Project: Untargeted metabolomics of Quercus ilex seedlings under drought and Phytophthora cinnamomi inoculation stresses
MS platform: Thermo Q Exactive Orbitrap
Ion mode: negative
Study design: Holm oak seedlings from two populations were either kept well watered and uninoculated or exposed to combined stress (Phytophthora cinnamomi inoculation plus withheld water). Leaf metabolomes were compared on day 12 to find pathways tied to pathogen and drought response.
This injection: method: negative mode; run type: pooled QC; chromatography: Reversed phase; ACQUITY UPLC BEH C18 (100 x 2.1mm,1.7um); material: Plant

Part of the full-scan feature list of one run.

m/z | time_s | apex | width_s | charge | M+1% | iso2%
119.0499 | 228 | 1.6e6 | 3 | - | - | -
149.0241 | 228 | 1.2e6 | 11 | - | - | -
689.1498 | 228 | 1.1e6 | 6 | 1 | 28 | -
635.0881 | 228 | 1.1e6 | 5 | - | - | -
203.0559 | 228 | 9.4e5 | 3 | - | - | -
388.9964 | 228 | 9.2e5 | 6 | - | - | -
647.1381 | 228 | 7.3e5 | 7 | - | - | -
625.1555 | 228 | 6.5e5 | 3 | - | - | -
419.0292 | 228 | 5.9e5 | 6 | - | - | -
117.0192 | 228 | 4.6e5 | 213 | - | - | -
757.6141 | 228 | 4.5e5 | 6 | - | - | -
359.0639 | 228 | 4.5e5 | 6 | - | - | -
204.0299 | 228 | 3.3e6 | 4 | 1 | 13 | -
463.0878 | 228 | 2.8e6 | 4 | 1 | 28 | -
451.1240 | 228 | 1.4e6 | 4 | - | - | -
409.0301 | 228 | 1.4e6 | 6 | - | - | -
333.0612 | 228 | 1.1e6 | 7 | - | - | -
455.0361 | 228 | 1.0e6 | 6 | - | - | -
419.1555 | 228 | 9.2e5 | 2 | - | - | -
381.1759 | 228 | 6.7e5 | 3 | - | - | -
435.0925 | 228 | 6.2e5 | 13 | - | - | -
351.0716 | 228 | 5.9e5 | 6 | - | - | -
112.4189 | 228 | 5.6e5 | 9 | - | - | -
497.1291 | 228 | 5.5e5 | 9 | - | - | -
425.0464 | 228 | 5.2e5 | 6 | - | - | -
437.0177 | 228 | 5.0e5 | 2 | - | - | -
345.1186 | 229 | 3.6e6 | 3 | - | - | -
435.0693 | 229 | 3.4e6 | 4 | 1 | 16 | -
405.0804 | 229 | 1.7e6 | 4 | 1 | 23 | -
183.0296 | 229 | 1.2e6 | 5 | - | - | -
609.0521 | 229 | 1.1e6 | 3 | - | - | -
451.1604 | 229 | 9.5e5 | 4 | - | - | -
487.1664 | 229 | 9.3e5 | 3 | - | - | -
849.2033 | 229 | 6.7e5 | 4 | 1 | 50 | -
497.1665 | 229 | 5.5e5 | 6 | - | - | -
890.1250 | 229 | 5.4e5 | 20 | 2 | 91 | -
111.0087 | 229 | 5.0e5 | 10 | - | - | -
425.1451 | 230 | 3.5e6 | 4 | 1 | 22 | -
756.1062 | 230 | 1.3e6 | 6 | 2 | 68 | -
307.1032 | 230 | 6.6e5 | 4 | - | - | -
783.0675 | 230 | 5.3e5 | 4 | 2 | 75 | -
729.1619 | 230 | 4.5e5 | 10 | - | - | -
219.1235 | 231 | 1.6e6 | 4 | - | - | -
319.0852 | 231 | 9.7e5 | 4 | - | - | -
433.1348 | 231 | 7.7e5 | 4 | - | - | -
407.1919 | 231 | 5.8e5 | 3 | - | - | -
529.1766 | 231 | 4.8e5 | 4 | - | - | -
495.0778 | 232 | 1.1e6 | 5 | 1 | 25 | -
748.1084 | 232 | 2.8e6 | 6 | 2 | 75 | -
633.0727 | 232 | 1.9e6 | 5 | 1 | 31 | -
584.1242 | 232 | 1.8e6 | 11 | 2 | 70 | -
211.0610 | 232 | 1.1e6 | 4 | - | - | -
728.1576 | 232 | 9.4e5 | 24 | 2 | 82 | -
455.1556 | 232 | 8.4e5 | 5 | 1 | 29 | 17
371.1343 | 232 | 8.2e5 | 4 | - | - | -
659.1171 | 232 | 7.7e5 | 4 | - | - | -
337.1401 | 232 | 5.4e5 | 5 | - | - | -
383.1190 | 232 | 5.4e5 | 4 | - | - | -
612.0751 | 233 | 4.2e6 | 5 | 2 | 64 | -
423.0930 | 233 | 2.5e6 | 4 | 1 | 23 | -
483.0777 | 233 | 1.4e6 | 6 | 1 | 24 | -
355.0668 | 233 | 6.3e5 | 4 | - | - | -
686.0648 | 234 | 4.4e5 | 5 | 2 | 78 | -
167.0348 | 235 | 1.5e6 | 7 | 1 | 7 | -
508.1004 | 235 | 1.1e6 | 5 | 2 | 62 | -
830.0964 | 235 | 9.8e5 | 6 | 2 | 98 | -
1017.2098 | 235 | 6.0e5 | 6 | 1 | 73 | 26
433.0772 | 235 | 5.2e5 | 5 | - | - | -
257.1029 | 235 | 5.2e5 | 4 | - | - | -
479.0829 | 235 | 5.0e5 | 5 | - | - | -
481.0986 | 236 | 2.2e6 | 4 | 1 | 27 | -
167.0711 | 236 | 1.6e6 | 4 | - | - | -
607.1454 | 236 | 1.3e6 | 4 | 1 | 36 | -
207.9310 | 236 | 1.0e6 | 139 | - | - | -
138.0559 | 236 | 8.7e5 | 4 | - | - | -
691.1066 | 236 | 6.8e5 | 4 | - | - | -
395.1343 | 236 | 6.8e5 | 3 | - | - | -
451.2182 | 237 | 3.7e6 | 4 | 1 | 23 | -
165.0555 | 237 | 2.9e6 | 3 | 1 | 10 | -
527.1400 | 237 | 1.9e6 | 4 | 1 | 25 | -
652.1323 | 237 | 1.5e6 | 9 | 2 | 66 | -
785.0836 | 237 | 1.2e6 | 6 | 1 | 37 | 10
465.1034 | 237 | 1.2e6 | 4 | 1 | 22 | -
403.0877 | 237 | 1.1e6 | 4 | 1 | 15 | -
392.0383 | 237 | 9.1e5 | 4 | 2 | 33 | -
387.0929 | 237 | 4.6e5 | 3 | - | - | -
503.1901 | 237 | 4.4e5 | 4 | - | - | -
164.9568 | 237 | 3.6e6 | 22 | - | - | -
194.9463 | 237 | 1.5e6 | 115 | - | - | -
709.0780 | 237 | 1.3e6 | 4 | 2 | 61 | -
300.1085 | 237 | 6.4e5 | 3 | - | - | -
313.0563 | 237 | 5.5e5 | 5 | - | - | -
489.1976 | 237 | 5.3e5 | 3 | - | - | -
419.0980 | 237 | 4.5e5 | 5 | - | - | -
881.1929 | 238 | 2.7e6 | 8 | 1 | 52 | 15
293.0301 | 238 | 1.0e6 | 4 | - | - | -
373.0924 | 238 | 8.6e5 | 5 | - | - | -
389.1449 | 238 | 8.3e5 | 4 | - | - | -
625.1157 | 238 | 7.8e5 | 7 | 2 | 52 | -
439.1605 | 238 | 6.5e5 | 3 | - | - | -
435.1504 | 238 | 6.4e5 | 3 | - | - | -
577.6320 | 238 | 6.2e5 | 7 | - | - | -
173.0817 | 238 | 6.0e5 | 4 | - | - | -
257.1505 | 238 | 5.5e5 | 4 | - | - | -
287.0559 | 239 | 4.6e6 | 4 | 1 | 16 | -
303.0507 | 239 | 3.0e6 | 5 | 1 | 16 | -
413.1661 | 239 | 1.0e6 | 5 | 1 | 14 | -
285.0401 | 239 | 8.8e5 | 4 | - | - | -
375.0928 | 239 | 8.1e5 | 4 | - | - | -
241.1079 | 239 | 7.4e5 | 3 | - | - | -
407.1555 | 239 | 7.0e5 | 5 | - | - | -
427.0644 | 239 | 5.7e5 | 3 | - | - | -
178.0508 | 239 | 5.2e5 | 3 | - | - | -
677.2079 | 239 | 4.7e5 | 3 | - | - | -
112.9814 | 240 | 2.0e6 | 20 | - | - | -
591.1139 | 240 | 1.9e6 | 5 | 1 | 38 | -
329.0874 | 240 | 1.5e6 | 4 | - | - | -
421.1125 | 240 | 1.5e6 | 3 | 1 | 22 | -
499.0859 | 240 | 8.3e5 | 4 | 1 | 19 | -
469.0960 | 240 | 6.6e5 | 4 | - | - | -
181.0868 | 240 | 6.0e5 | 3 | - | - | -
391.1222 | 240 | 5.9e5 | 3 | - | - | -
417.1399 | 240 | 5.0e5 | 7 | - | - | -
381.1763 | 240 | 4.5e5 | 5 | - | - | -
675.1113 | 241 | 2.9e6 | 3 | 1 | 32 | -
720.6602 | 241 | 1.8e6 | 24 | 2 | 56 | -
645.1224 | 241 | 9.9e5 | 4 | 1 | 35 | -
347.0768 | 241 | 9.5e5 | 4 | - | - | -
575.1189 | 241 | 8.8e5 | 6 | - | - | -
691.1278 | 241 | 7.2e5 | 3 | - | - | -
225.0765 | 241 | 4.6e5 | 3 | - | - | -
327.1082 | 242 | 1.6e6 | 4 | - | - | -
597.1067 | 242 | 1.3e6 | 4 | 1 | 23 | 22
519.0900 | 242 | 1.0e6 | 4 | - | - | -
299.0770 | 242 | 7.7e5 | 4 | - | - | -
161.0817 | 242 | 6.4e5 | 3 | - | - | -
297.0248 | 242 | 4.7e5 | 3 | - | - | -
801.0785 | 242 | 4.7e5 | 4 | - | - | -
144.0453 | 243 | 3.0e6 | 4 | 1 | 8 | -
181.0505 | 243 | 2.5e6 | 3 | - | - | -
437.1086 | 243 | 2.5e6 | 3 | 1 | 22 | -
581.0910 | 243 | 1.2e6 | 4 | - | - | -
501.1825 | 243 | 9.1e5 | 4 | - | - | -
286.0120 | 243 | 5.4e5 | 4 | - | - | -
588.0648 | 243 | 5.3e5 | 4 | 2 | 51 | -
449.0724 | 243 | 4.9e5 | 4 | - | - | -
483.0780 | 243 | 2.4e6 | 4 | 1 | 20 | -
551.0388 | 243 | 2.3e6 | 4 | 2 | 54 | -
256.0226 | 243 | 6.5e5 | 3 | - | - | -
341.0874 | 243 | 6.1e5 | 4 | - | - | -
377.0874 | 244 | 2.8e6 | 5 | 1 | 19 | -
78.9589 | 244 | 2.6e6 | 56 | - | - | -
439.1605 | 244 | 2.3e6 | 3 | 1 | 24 | -
405.0856 | 244 | 1.2e6 | 3 | - | - | -
457.1713 | 244 | 9.4e5 | 4 | - | - | -
176.9358 | 244 | 7.4e5 | 60 | - | - | -
321.1186 | 244 | 7.1e5 | 3 | - | - | -
511.2028 | 244 | 5.6e5 | 4 | - | - | -
796.1640 | 244 | 4.6e5 | 11 | 2 | 106 | -
389.0878 | 244 | 4.6e5 | 3 | - | - | -
121.0293 | 245 | 3.5e6 | 4 | 1 | 7 | -
325.0926 | 245 | 1.8e6 | 4 | - | - | -
148.0766 | 245 | 5.2e5 | 3 | - | - | -
594.0651 | 245 | 4.9e5 | 3 | 2 | 59 | -
177.0191 | 246 | 3.3e6 | 4 | 1 | 9 | -
720.1584 | 246 | 2.1e6 | 26 | - | - | -
431.1553 | 246 | 1.8e6 | 3 | - | - | -
633.0728 | 246 | 1.6e6 | 4 | 2 | 54 | -
403.1242 | 246 | 1.2e6 | 3 | - | - | -
647.1979 | 246 | 1.1e6 | 5 | - | - | -
963.1748 | 246 | 1.1e6 | 5 | 1 | 44 | 15
652.1323 | 246 | 1.0e6 | 8 | 2 | 79 | -
219.1235 | 246 | 8.8e5 | 4 | - | - | -
447.1868 | 246 | 8.4e5 | 3 | - | - | -
407.1345 | 246 | 6.6e5 | 7 | 1 | 25 | -
911.2043 | 246 | 5.6e5 | 3 | 1 | 51 | -
291.0122 | 246 | 5.6e5 | 4 | - | - | -
359.0980 | 246 | 5.4e5 | 3 | - | - | -
614.0608 | 246 | 5.2e5 | 4 | 2 | 42 | -
652.0583 | 246 | 4.9e5 | 4 | 2 | 59 | -
593.1299 | 247 | 8.6e5 | 4 | 1 | 40 | -
436.0880 | 247 | 6.5e5 | 3 | - | - | -
465.1035 | 247 | 6.1e5 | 4 | - | - | -
515.0803 | 247 | 5.2e5 | 3 | - | - | -
485.0912 | 247 | 4.6e5 | 3 | - | - | -
469.1711 | 248 | 2.4e6 | 4 | 1 | 25 | -
584.1059 | 248 | 1.5e6 | 4 | 2 | 73 | -
175.0610 | 248 | 1.4e6 | 4 | - | - | -
542.0334 | 248 | 1.1e6 | 4 | 2 | 49 | -
677.2079 | 248 | 6.0e5 | 4 | 1 | 39 | -
746.0937 | 248 | 5.5e5 | 5 | 2 | 89 | -
382.1140 | 248 | 3.0e6 | 4 | 1 | 19 | -
860.0809 | 248 | 7.9e5 | 4 | 2 | 98 | -
858.0659 | 248 | 7.7e5 | 4 | 2 | 83 | -
165.0191 | 249 | 1.7e6 | 5 | 1 | 8 | -
447.1635 | 249 | 9.3e5 | 3 | - | - | -
463.1796 | 249 | 6.1e5 | 4 | - | - | -
259.0721 | 249 | 6.0e5 | 3 | - | - | -
689.1507 | 249 | 5.8e5 | 4 | 1 | 45 | -
407.0981 | 249 | 5.8e5 | 3 | - | - | -
567.0962 | 250 | 2.0e6 | 4 | 1 | 22 | -
527.1399 | 250 | 1.8e6 | 3 | 1 | 26 | -
551.0803 | 250 | 1.7e6 | 4 | 1 | 29 | -
521.0899 | 250 | 6.8e5 | 4 | - | - | -
112.4193 | 250 | 5.5e5 | 16 | - | - | -
113.5561 | 250 | 5.4e5 | 8 | - | - | -
611.0675 | 250 | 5.2e5 | 4 | 2 | 78 | -
451.2182 | 251 | 1.9e6 | 4 | 1 | 20 | -
445.1348 | 251 | 1.5e6 | 3 | - | - | -
511.1086 | 251 | 1.3e6 | 3 | - | - | -
489.0804 | 251 | 1.1e6 | 5 | 1 | 22 | 28
417.1398 | 251 | 8.8e5 | 4 | - | - | -
401.1449 | 251 | 6.6e5 | 3 | - | - | -
413.1661 | 251 | 5.8e5 | 5 | - | - | -
541.1689 | 252 | 1.7e6 | 4 | 1 | 24 | -
827.1224 | 252 | 1.2e6 | 3 | 1 | 49 | -
511.1790 | 252 | 1.2e6 | 4 | 1 | 25 | -
822.0993 | 252 | 7.3e5 | 4 | 2 | 74 | -
797.1335 | 252 | 6.1e5 | 3 | - | - | -
557.1505 | 252 | 6.0e5 | 3 | - | - | -
81.0190 | 252 | 5.1e5 | 3 | - | - | -
557.1855 | 252 | 4.9e5 | 3 | - | - | -
447.1142 | 252 | 4.9e5 | 8 | - | - | -
293.0278 | 252 | 4.8e5 | 3 | - | - | -
467.0357 | 253 | 1.6e6 | 4 | 2 | 51 | -
175.0973 | 253 | 8.7e5 | 4 | - | - | -
385.0563 | 253 | 6.3e5 | 3 | - | - | -
635.0413 | 253 | 5.2e5 | 3 | 2 | 58 | -
403.1607 | 253 | 5.1e5 | 3 | - | - | -
353.0875 | 253 | 4.4e5 | 3 | - | - | -
579.1503 | 253 | 3.9e6 | 4 | 1 | 34 | -
647.1978 | 253 | 3.4e6 | 7 | 1 | 36 | 8
425.1451 | 253 | 2.3e6 | 4 | 1 | 24 | -
523.1663 | 253 | 1.4e6 | 3 | - | - | -
392.0383 | 253 | 1.2e6 | 3 | 2 | 36 | -
299.0405 | 253 | 7.0e5 | 3 | - | - | -
539.1399 | 253 | 6.9e5 | 3 | - | - | -
455.1557 | 253 | 5.4e5 | 8 | - | - | -
449.1087 | 254 | 2.7e6 | 3 | 1 | 21 | -
175.0610 | 254 | 2.0e6 | 3 | - | - | -
495.1143 | 254 | 1.0e6 | 3 | - | - | -
535.0853 | 254 | 9.8e5 | 4 | - | - | -
143.0348 | 254 | 9.7e5 | 24 | - | - | -
650.0729 | 254 | 7.9e5 | 3 | 2 | 77 | -
677.2080 | 254 | 7.5e5 | 2 | - | - | -
243.0483 | 254 | 7.5e5 | 3 | - | - | -
505.0964 | 254 | 5.4e5 | 4 | - | - | -
99.0451 | 254 | 4.6e5 | 3 | - | - | -
285.0977 | 254 | 4.4e5 | 3 | - | - | -
391.1243 | 255 | 2.8e6 | 3 | - | - | -
409.0596 | 255 | 1.6e6 | 3 | - | - | -
860.0815 | 255 | 1.3e6 | 4 | 2 | 93 | -
449.2026 | 255 | 7.2e5 | 4 | - | - | -
631.2027 | 255 | 5.9e5 | 3 | - | - | -
435.0932 | 255 | 5.7e5 | 3 | - | - | -
325.0926 | 256 | 4.3e6 | 5 | 1 | 18 | -
501.1826 | 256 | 2.4e6 | 3 | 1 | 24 | -
453.1189 | 256 | 1.7e6 | 3 | - | - | -
453.0672 | 256 | 1.6e6 | 3 | 1 | 20 | -
247.0246 | 256 | 9.7e5 | 4 | - | - | -
307.0094 | 256 | 8.1e5 | 4 | - | - | -
288.9989 | 256 | 7.3e5 | 3 | - | - | -
423.0696 | 256 | 5.0e5 | 5 | - | - | -
245.0089 | 256 | 4.9e5 | 4 | - | - | -
483.1140 | 257 | 4.3e6 | 3 | 1 | 25 | -
401.0874 | 257 | 2.0e6 | 4 | - | - | -
417.1403 | 257 | 1.6e6 | 4 | - | - | -
954.0973 | 257 | 9.5e5 | 4 | 2 | 98 | -
415.1243 | 258 | 4.1e6 | 4 | 1 | 22 | -
652.1325 | 258 | 1.2e6 | 9 | 2 | 68 | -
686.0648 | 258 | 9.5e5 | 4 | 2 | 71 | -
347.1246 | 258 | 4.9e5 | 3 | - | - | -
729.1451 | 258 | 4.6e6 | 3 | 1 | 45 | 14
355.1031 | 258 | 2.8e6 | 3 | 1 | 14 | -
384.1449 | 258 | 1.8e6 | 3 | 1 | 20 | -
784.0759 | 258 | 1.2e6 | 4 | 2 | 54 | -
259.0721 | 258 | 1.1e6 | 3 | - | - | -
447.1869 | 258 | 6.6e5 | 4 | - | - | -
419.1558 | 258 | 6.0e5 | 4 | - | - | -
358.1296 | 258 | 5.2e5 | 5 | - | - | -
709.0782 | 259 | 2.8e6 | 4 | 2 | 66 | -
369.0823 | 259 | 2.6e6 | 6 | 1 | 18 | -
429.1034 | 259 | 1.7e6 | 3 | - | - | -
785.0832 | 259 | 1.5e6 | 7 | 2 | 70 | -
287.1498 | 259 | 1.4e6 | 3 | - | - | -
261.0878 | 259 | 9.1e5 | 6 | 1 | 16 | -
677.2081 | 259 | 8.7e5 | 3 | 1 | 28 | -
407.1555 | 259 | 8.0e5 | 5 | - | - | -
395.1344 | 259 | 6.0e5 | 5 | - | - | -
361.0925 | 259 | 5.2e5 | 4 | - | - | -
347.0768 | 260 | 4.6e6 | 4 | 1 | 17 | -
395.1919 | 260 | 2.0e6 | 7 | 1 | 18 | -
593.1298 | 260 | 1.7e6 | 4 | 1 | 31 | -
861.0894 | 260 | 1.7e6 | 3 | 2 | 77 | -
538.0554 | 260 | 1.1e6 | 4 | 2 | 70 | -
576.0530 | 260 | 6.4e5 | 3 | 2 | 53 | -
371.0979 | 260 | 5.5e5 | 3 | - | - | -
273.0768 | 260 | 4.8e5 | 3 | - | - | -
523.1663 | 261 | 2.9e6 | 3 | 1 | 23 | -
437.1086 | 261 | 1.2e6 | 4 | - | - | -
407.0981 | 262 | 3.1e6 | 3 | - | - | -
199.0974 | 262 | 1.4e6 | 4 | - | - | -
503.1768 | 262 | 1.3e6 | 3 | - | - | -
508.1005 | 262 | 1.2e6 | 4 | 2 | 51 | -
469.0047 | 262 | 1.1e6 | 3 | - | - | -
357.1188 | 262 | 1.1e6 | 4 | - | - | -
597.1064 | 262 | 6.9e5 | 4 | 2 | 67 | -
1017.2091 | 262 | 5.5e5 | 5 | 1 | 50 | -
625.1400 | 262 | 4.7e5 | 3 | - | - | -
300.1086 | 263 | 3.1e6 | 3 | - | - | -
477.1377 | 263 | 2.5e6 | 3 | - | - | -
341.1238 | 263 | 1.8e6 | 3 | - | - | -
493.1538 | 263 | 1.6e6 | 3 | - | - | -
415.1374 | 263 | 9.9e5 | 3 | - | - | -
431.1192 | 263 | 8.4e5 | 4 | - | - | -
323.1344 | 263 | 5.8e5 | 2 | - | - | -
413.1661 | 263 | 5.0e5 | 7 | 1 | 26 | -
351.1293 | 263 | 5.0e5 | 4 | - | - | -
419.0981 | 263 | 5.0e5 | 5 | - | - | -
623.1405 | 263 | 1.4e6 | 3 | - | - | -
691.1275 | 263 | 1.4e6 | 3 | - | - | -
229.0690 | 263 | 1.0e6 | 3 | - | - | -
436.0876 | 263 | 9.7e5 | 3 | 1 | 20 | -
259.0585 | 263 | 9.1e5 | 4 | - | - | -
491.1225 | 263 | 7.6e5 | 3 | - | - | -
389.0876 | 263 | 7.4e5 | 8 | 1 | 19 | -
601.0542 | 263 | 6.4e5 | 3 | - | - | -
453.1613 | 263 | 5.4e5 | 3 | - | - | -
645.1221 | 264 | 4.0e6 | 4 | 1 | 34 | -
337.0926 | 264 | 3.5e6 | 3 | 1 | 15 | -
459.1506 | 264 | 2.4e6 | 4 | 1 | 21 | -
471.1505 | 264 | 2.2e6 | 3 | 1 | 22 | -
241.1080 | 264 | 1.7e6 | 4 | - | - | -
575.1188 | 264 | 1.7e6 | 3 | - | - | -
587.0571 | 264 | 1.3e6 | 3 | 2 | 44 | -
613.1115 | 264 | 1.3e6 | 4 | - | - | -
635.0887 | 264 | 9.7e5 | 5 | 1 | 29 | -
525.2179 | 264 | 7.9e5 | 3 | - | - | -
168.9892 | 264 | 6.3e5 | 7 | - | - | -
395.1192 | 264 | 6.0e5 | 3 | - | - | -
695.0708 | 264 | 5.2e5 | 3 | 1 | 44 | -
131.0710 | 264 | 5.1e5 | 5 | - | - | -
517.1552 | 264 | 5.1e5 | 3 | - | - | -
697.0941 | 264 | 4.7e5 | 3 | - | - | -
319.0819 | 265 | 4.5e6 | 4 | 1 | 17 | -
576.1266 | 265 | 3.8e6 | 4 | 2 | 61 | -
327.0718 | 265 | 3.2e6 | 4 | 1 | 18 | -
391.1009 | 265 | 2.2e6 | 3 | - | - | -
439.1218 | 265 | 1.7e6 | 3 | - | - | -
215.0349 | 265 | 1.5e6 | 4 | - | - | -
217.0504 | 265 | 1.5e6 | 3 | - | - | -
423.1060 | 265 | 1.4e6 | 3 | - | - | -
407.1168 | 265 | 1.3e6 | 3 | - | - | -
361.1117 | 265 | 1.2e6 | 3 | - | - | -
403.1241 | 265 | 9.5e5 | 3 | - | - | -
327.0517 | 265 | 8.4e5 | 3 | - | - | -
437.0731 | 265 | 7.4e5 | 3 | - | - | -
287.0558 | 265 | 7.2e5 | 4 | - | - | -
325.0925 | 265 | 5.6e5 | 4 | - | - | -
433.0753 | 265 | 5.4e5 | 4 | - | - | -
423.0697 | 265 | 4.7e5 | 3 | - | - | -
333.1186 | 265 | 4.5e5 | 3 | - | - | -
212.9790 | 265 | 4.4e5 | 5 | - | - | -
323.0324 | 266 | 2.6e6 | 3 | - | - | -
587.1978 | 266 | 2.0e6 | 3 | 1 | 30 | -
325.0294 | 266 | 8.2e5 | 3 | - | - | -
407.1561 | 266 | 7.8e5 | 3 | - | - | -
748.1088 | 266 | 6.3e5 | 3 | 2 | 78 | -
427.1456 | 266 | 6.0e5 | 4 | - | - | -
437.0257 | 266 | 5.6e5 | 2 | - | - | -
541.0255 | 267 | 3.7e6 | 3 | 2 | 55 | -
429.1034 | 267 | 1.8e6 | 3 | - | - | -
541.2135 | 267 | 1.6e6 | 4 | 1 | 26 | -
571.2027 | 267 | 1.4e6 | 3 | - | - | -
409.1501 | 267 | 1.2e6 | 4 | 1 | 29 | -
403.1607 | 267 | 1.1e6 | 2 | - | - | -
639.1689 | 267 | 9.0e5 | 3 | - | - | -
617.2083 | 267 | 5.6e5 | 3 | - | - | -
467.1191 | 268 | 2.1e6 | 4 | - | - | -
466.0280 | 268 | 1.1e6 | 3 | 2 | 48 | -
583.1639 | 268 | 1.0e6 | 3 | - | - | -
439.1607 | 268 | 9.6e5 | 5 | 1 | 17 | -
663.0625 | 268 | 9.3e5 | 6 | 2 | 69 | -
485.1873 | 268 | 8.5e5 | 3 | - | - | -
599.1798 | 268 | 6.2e5 | 3 | - | - | -
477.0672 | 268 | 3.9e6 | 6 | 1 | 23 | -
551.0388 | 268 | 3.9e6 | 4 | 2 | 54 | -
861.0889 | 268 | 2.8e6 | 4 | 2 | 81 | -
377.1239 | 268 | 1.0e6 | 2 | - | - | -
784.0755 | 268 | 9.1e5 | 4 | 2 | 79 | -
227.0923 | 268 | 8.0e5 | 3 | - | - | -
473.1660 | 268 | 5.6e5 | 3 | - | - | -
239.0560 | 268 | 5.5e5 | 3 | - | - | -
419.1558 | 268 | 4.5e5 | 3 | - | - | -
617.1298 | 268 | 4.4e5 | 6 | 1 | 42 | -
447.1506 | 269 | 3.8e6 | 4 | 1 | 20 | -
387.0485 | 269 | 3.6e6 | 3 | 1 | 18 | -
403.0643 | 269 | 2.9e6 | 3 | 1 | 20 | -
357.0589 | 269 | 2.4e6 | 3 | - | - | -
503.1769 | 269 | 1.6e6 | 3 | - | - | -
